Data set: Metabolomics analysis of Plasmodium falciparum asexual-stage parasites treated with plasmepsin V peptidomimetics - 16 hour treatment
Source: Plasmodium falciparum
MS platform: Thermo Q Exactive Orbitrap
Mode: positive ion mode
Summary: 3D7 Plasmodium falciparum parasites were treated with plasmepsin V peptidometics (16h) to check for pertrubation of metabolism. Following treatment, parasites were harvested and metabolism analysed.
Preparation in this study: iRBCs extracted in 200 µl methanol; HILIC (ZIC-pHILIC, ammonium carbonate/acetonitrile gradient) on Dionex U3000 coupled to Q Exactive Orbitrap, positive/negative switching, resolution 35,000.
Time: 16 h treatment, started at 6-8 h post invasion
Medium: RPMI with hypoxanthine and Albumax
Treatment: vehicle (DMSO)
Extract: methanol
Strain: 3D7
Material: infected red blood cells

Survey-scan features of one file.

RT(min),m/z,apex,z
5.21,172.116,3.7e4,-
5.22,537.874,9.7e4,-
5.22,648.627,9.6e4,-
5.22,250.188,6.0e4,-
5.22,222.112,5.0e4,-
5.22,87.735,4.6e4,-
5.22,617.510,4.6e4,-
5.22,829.710,4.5e4,1
5.22,1116.736,3.9e4,-
5.24,716.828,4.4e5,-
5.24,128.936,9.7e4,-
5.24,128.962,7.7e4,-
5.24,623.829,4.1e4,-
5.24,156.077,3.7e4,-
5.24,679.508,3.7e4,-
5.25,128.970,6.7e4,-
5.25,782.773,5.2e4,-
5.25,581.837,4.6e4,-
5.25,832.312,4.2e4,-
5.25,1242.704,4.2e4,-
5.25,296.051,3.8e4,-
5.27,471.352,1.5e5,1
5.27,87.400,5.5e4,-
5.29,800.810,3.6e5,-
5.29,790.321,3.9e4,-
5.30,592.831,1.1e5,-
5.30,853.791,8.7e4,-
5.35,1200.715,3.9e4,-
5.35,804.550,3.7e4,-
5.37,174.055,2.5e5,1
5.37,179.106,1.5e5,-
5.37,404.387,1.2e5,-
5.37,212.033,7.1e4,-
5.37,185.042,4.5e4,-
5.37,528.853,4.2e4,-
5.37,425.339,4.0e4,-
5.38,135.101,7.1e4,-
5.38,87.735,4.5e4,-
5.38,342.886,4.5e4,-
5.40,705.837,1.4e5,-
5.40,475.873,4.4e4,-
5.41,601.846,9.3e4,-
5.41,1231.712,4.0e4,-
5.41,791.548,3.7e4,-
5.41,539.846,3.7e4,-
5.43,696.818,3.9e4,-
5.44,612.834,4.9e4,-
5.46,895.782,8.2e4,-
5.49,979.765,7.7e4,-
5.51,87.400,4.7e4,-
5.51,100.112,4.5e4,-
5.51,622.356,3.9e4,-
5.51,581.837,3.8e4,-
5.51,88.075,3.7e4,-
5.52,130.966,5.9e4,-
5.52,466.844,5.1e4,-
5.52,717.329,4.8e4,-
5.52,499.828,3.7e4,-
5.54,885.795,5.1e4,-
5.57,906.774,9.3e4,-
5.59,760.787,5.9e4,-
5.59,128.934,5.7e4,-
5.59,128.945,5.0e4,-
5.60,969.775,4.0e4,-
5.62,685.828,1.1e5,-
5.62,176.090,4.2e4,-
5.62,382.903,3.7e4,-
5.64,90.633,4.4e4,-
5.65,946.792,1.5e5,-
5.65,850.587,4.6e4,-
5.67,990.756,7.9e4,-
5.67,720.773,4.7e4,-
5.67,128.940,4.1e4,-
5.68,592.836,1.0e5,-
5.70,128.971,6.6e4,-
5.70,128.937,5.1e4,-
5.70,782.772,4.4e4,-
5.71,915.792,8.0e4,-
5.71,435.854,5.9e4,-
5.71,664.347,3.7e4,-
5.73,884.792,3.0e5,-
5.73,87.624,5.7e4,-
5.73,222.112,5.0e4,-
5.73,90.633,4.9e4,-
5.73,700.625,4.0e4,-
5.75,1052.758,1.6e5,-
5.75,811.795,7.9e4,-
5.76,836.672,1.7e5,-
5.76,370.354,5.2e4,-
5.76,801.311,4.6e4,-
5.78,789.674,5.0e4,-
5.78,304.247,4.1e4,-
5.79,828.701,5.2e4,-
5.79,404.388,4.3e4,-
5.79,1200.716,3.9e4,-
5.81,838.684,7.9e4,-
5.81,128.962,6.7e4,-
5.81,857.645,6.5e4,-
5.81,780.802,4.4e4,-
5.83,590.855,1.0e5,-
5.83,506.873,5.7e4,-
5.86,175.086,2.5e5,-
5.86,392.287,6.7e4,-
5.86,128.939,4.3e4,-
5.86,288.289,3.9e4,-
5.87,298.096,1.0e5,-
5.87,185.128,6.2e4,-
5.87,717.831,6.2e4,-
5.87,829.712,5.6e4,-
5.87,1032.753,5.3e4,-
5.89,1136.740,1.2e5,-
5.89,1116.733,4.5e4,-
5.91,696.815,6.1e4,-
5.92,592.831,8.4e4,-
5.92,466.844,4.8e4,-
5.92,928.754,4.3e4,-
5.94,128.943,5.5e4,-
5.94,87.624,4.2e4,-
5.95,658.772,1.1e5,-
5.95,1220.723,8.8e4,-
5.95,832.311,4.2e4,-
5.97,123.055,1.6e5,-
5.97,822.792,1.4e5,-
5.97,1083.754,4.4e4,-
5.99,174.149,1.2e5,-
6.00,130.086,1.0e5,-
6.00,720.773,4.0e4,-
6.03,873.801,1.0e5,-
6.03,250.118,1.0e5,-
6.03,957.783,7.7e4,-
6.06,916.292,4.0e4,-
6.08,246.169,6.0e4,-
6.10,1041.766,6.1e4,-
6.10,284.221,5.5e4,-
6.11,128.967,5.1e4,-
6.11,128.945,4.9e4,-
6.13,466.845,4.1e4,-
6.13,859.658,3.7e4,-
6.15,831.810,1.2e5,-
6.15,727.819,1.0e5,-
6.15,1105.738,5.8e4,-
6.16,769.809,7.9e4,-
6.16,112.087,5.5e4,-
6.18,128.943,5.9e4,-
6.18,1063.748,5.1e4,-
6.19,663.846,1.4e5,-
6.21,1010.766,1.2e5,-
6.21,220.118,5.3e4,-
6.26,128.957,1.0e5,-
6.26,948.767,5.5e4,-
6.26,1158.721,4.9e4,-
6.26,1189.721,4.8e4,-
6.29,528.854,3.7e4,-
6.31,128.963,5.8e4,-
6.31,864.782,4.8e4,-
6.31,746.564,4.6e4,-
6.31,1053.760,4.0e4,-
6.32,128.970,5.6e4,-
6.34,128.938,5.2e4,-
6.34,250.188,5.0e4,-
6.37,232.154,4.4e4,-
6.40,128.962,6.4e4,-
6.48,128.957,8.2e4,-
6.48,801.311,4.2e4,-
6.48,581.837,4.1e4,-
6.50,789.818,1.3e5,-
6.50,937.774,7.1e4,-
6.51,1011.266,4.0e4,-
6.53,187.180,4.1e4,-
6.55,130.159,7.2e4,-
6.56,1094.748,8.0e4,-
6.58,843.301,4.9e4,-
6.60,927.285,5.3e4,-
6.61,128.938,3.8e4,-
6.66,842.800,1.7e5,-
6.66,780.799,4.3e4,-
6.68,1074.738,5.8e4,-
6.69,612.834,4.9e4,-
6.73,725.556,8.0e4,-
6.79,999.775,8.8e4,1
6.79,1178.732,5.3e4,-
6.82,1021.757,7.1e4,-
6.86,128.957,7.6e4,-
6.87,170.081,9.9e4,-
6.87,1114.757,9.2e4,-
6.87,1262.713,4.3e4,-
6.89,134.081,4.4e4,-
6.90,135.101,5.3e4,-
6.94,812.540,3.9e4,-
6.95,885.293,4.2e4,-
6.97,674.837,1.6e5,1
6.97,239.127,3.9e4,-
6.97,124.097,3.9e4,-
6.98,758.819,1.5e5,-
6.98,257.149,4.3e4,-
7.00,123.055,3.1e5,1
7.02,675.542,4.6e4,-
7.03,144.982,2.7e5,-
7.03,128.943,4.1e4,-
7.05,926.784,1.3e5,-
7.10,146.980,1.3e5,-
7.13,812.549,4.0e4,1
7.23,279.158,1.6e5,-
7.23,130.966,7.4e4,-
7.23,276.195,6.9e4,-
7.23,132.964,4.2e4,-
7.26,231.185,4.3e4,-
7.29,128.957,6.1e4,-
7.29,357.282,6.0e4,-
7.29,327.007,5.8e4,-
7.29,218.110,4.7e4,-
7.33,329.004,5.8e4,-
7.34,223.096,1.9e5,-
7.36,192.138,1.6e5,-
7.36,199.169,4.8e4,-
7.36,241.154,4.8e4,-
7.39,393.311,6.7e4,1
7.41,317.171,5.2e4,-
7.42,428.373,1.2e5,1
7.44,234.133,2.6e5,-
7.44,114.091,1.6e5,-
7.44,400.243,1.3e5,-
7.44,173.128,5.2e4,-
7.44,215.125,3.8e4,-
7.46,426.357,1.6e5,1
7.46,383.217,1.0e5,-
7.46,239.089,9.2e4,-
7.49,143.118,9.3e4,-
7.49,249.205,5.9e4,-
7.49,619.480,5.7e4,-
7.49,424.341,5.2e4,-
7.49,520.335,4.5e4,-
7.50,195.065,3.4e5,-
7.50,239.138,2.0e5,-
7.50,405.199,1.4e5,-
7.50,177.054,1.3e5,-
7.50,165.113,7.1e4,-
7.50,207.124,6.2e4,-
7.50,138.091,5.4e4,-
7.50,211.133,5.3e4,-
7.50,538.382,4.0e4,-
7.50,142.086,3.9e4,-
7.52,387.248,4.2e5,-
7.52,195.122,2.2e5,-
7.52,230.247,2.1e5,-
7.52,518.320,1.1e5,-
7.52,546.352,1.0e5,-
7.52,157.083,6.3e4,-
7.55,498.401,4.2e5,-
7.57,807.456,3.0e5,-
7.57,100.109,2.7e5,-
7.57,522.354,2.2e5,-
7.58,475.827,3.1e5,-
7.58,399.027,2.6e5,-
7.60,227.677,4.6e5,-
7.60,146.060,4.4e5,-
7.60,404.231,1.9e5,-
7.61,321.062,3.3e5,-
7.61,85.064,3.0e5,-
7.63,691.416,3.1e5,-
7.63,184.060,3.1e5,-
7.63,815.696,3.0e5,-
7.63,268.190,1.8e5,-
7.63,782.564,1.7e5,-
7.63,786.596,1.7e5,-
7.63,302.305,1.7e5,-
7.64,760.582,2.2e5,-
7.64,669.936,9.5e4,-
7.64,267.137,8.6e4,-
7.64,758.565,7.4e4,-
7.64,236.073,7.1e4,-
7.66,355.969,8.9e4,-
7.66,789.616,7.0e4,-
7.67,762.592,6.7e4,-
7.67,734.567,6.6e4,-
7.67,231.097,4.0e4,-
7.69,895.781,7.7e4,-
7.69,235.080,7.1e4,-
7.69,218.110,6.4e4,-
7.69,188.032,5.8e4,-
7.69,139.050,5.4e4,-
7.69,885.291,5.0e4,-
7.69,782.773,4.7e4,-
7.69,208.133,4.5e4,-
7.69,132.102,3.9e4,-
7.69,170.092,3.8e4,-
7.69,810.594,3.7e4,-
7.71,694.846,3.1e5,-
7.71,836.667,4.5e4,-
7.72,257.149,4.0e4,-
7.74,244.154,1.2e5,-
7.74,266.138,1.1e5,-
7.74,319.903,6.8e4,-
7.74,189.123,5.8e4,-
7.74,748.827,4.0e4,-
7.75,124.039,9.7e4,-
7.75,128.943,6.1e4,-
7.75,185.042,5.1e4,-
7.75,227.102,5.0e4,-
7.75,231.185,4.3e4,-
7.77,304.299,2.8e5,1
7.77,129.957,1.3e5,-
7.77,1273.701,4.1e4,-
7.79,948.767,5.9e4,-
7.79,720.774,3.8e4,-
7.80,424.863,2.7e5,-
7.80,552.809,1.9e5,-
7.80,358.892,1.9e5,-
7.80,269.160,9.7e4,-
7.80,295.165,6.7e4,-
7.80,696.817,6.1e4,-
7.80,455.159,5.5e4,-
7.80,854.291,4.3e4,-
7.80,175.118,3.7e4,-
7.82,152.070,3.8e5,-
7.82,223.096,1.7e5,-
7.82,400.243,1.1e5,-
7.82,100.112,7.5e4,-
7.82,979.764,7.1e4,-
7.82,392.286,6.2e4,-
7.82,194.084,5.9e4,-
7.82,151.032,5.2e4,-
7.82,487.868,4.5e4,-
7.82,196.077,4.3e4,-
7.83,946.792,1.5e5,-
7.83,134.060,1.4e5,-
7.83,937.773,9.6e4,-
7.83,592.830,9.2e4,-
7.83,811.799,9.2e4,-
7.83,614.808,7.4e4,-
7.83,612.836,6.5e4,-
7.83,134.081,6.4e4,-
7.85,506.873,7.2e4,-
7.85,581.838,5.7e4,-
7.85,214.253,4.2e4,-
7.85,695.849,4.1e4,-
7.86,610.864,3.5e5,-
7.86,144.982,3.3e5,-
7.86,969.272,5.9e4,-
7.86,170.066,5.4e4,-
7.86,1105.735,5.2e4,-
7.86,717.329,4.9e4,-
7.86,497.306,4.7e4,-
7.88,548.865,4.4e5,-
7.88,486.867,3.0e5,-
7.88,196.063,2.9e5,-
7.88,382.178,1.1e5,-
7.88,130.957,7.4e4,-
7.88,633.848,6.7e4,-
7.88,495.881,4.9e4,-
7.88,150.026,4.2e4,-
7.90,212.935,3.5e5,-
7.90,654.828,2.0e5,-
7.90,128.937,5.5e4,-
7.90,128.973,5.4e4,-
7.90,227.138,4.7e4,-
7.90,116.070,4.3e4,-
7.90,958.281,4.2e4,-
7.91,508.846,1.5e5,-
7.91,297.921,5.6e4,-
7.91,1262.708,4.5e4,-
7.91,230.247,4.1e4,-
7.91,1053.758,3.8e4,-
7.93,274.934,2.8e5,-
7.93,150.055,1.6e5,-
7.93,738.810,1.6e5,-
7.93,146.980,1.5e5,-
7.93,100.112,8.3e4,-
7.93,393.165,7.4e4,-
7.93,780.802,5.1e4,-
7.93,131.117,4.0e4,-
7.94,621.855,1.4e5,-
7.94,381.903,4.5e4,-
7.94,275.913,4.5e4,-
7.94,363.243,4.3e4,-
7.96,227.152,4.5e4,-
7.96,1116.731,4.5e4,-
7.97,915.792,1.2e5,-
7.97,106.971,1.0e5,-
7.97,128.963,5.1e4,-
7.97,373.232,4.6e4,-
7.97,497.337,4.6e4,-
7.97,173.165,4.1e4,-
7.99,442.900,2.6e5,-
7.99,674.836,1.8e5,-
7.99,685.828,1.2e5,-
7.99,475.872,4.2e4,-
7.99,196.105,4.1e4,-
7.99,302.565,4.1e4,-
8.01,747.829,1.6e5,-
8.01,760.789,6.1e4,-
8.02,194.067,3.2e5,-
8.02,601.846,1.2e5,-
8.02,748.328,4.5e4,-
8.02,156.102,4.4e4,-
8.02,644.338,4.3e4,-
8.02,1032.748,4.2e4,-
8.04,632.846,4.3e5,-
8.04,727.818,1.2e5,-
8.04,465.886,3.7e4,-
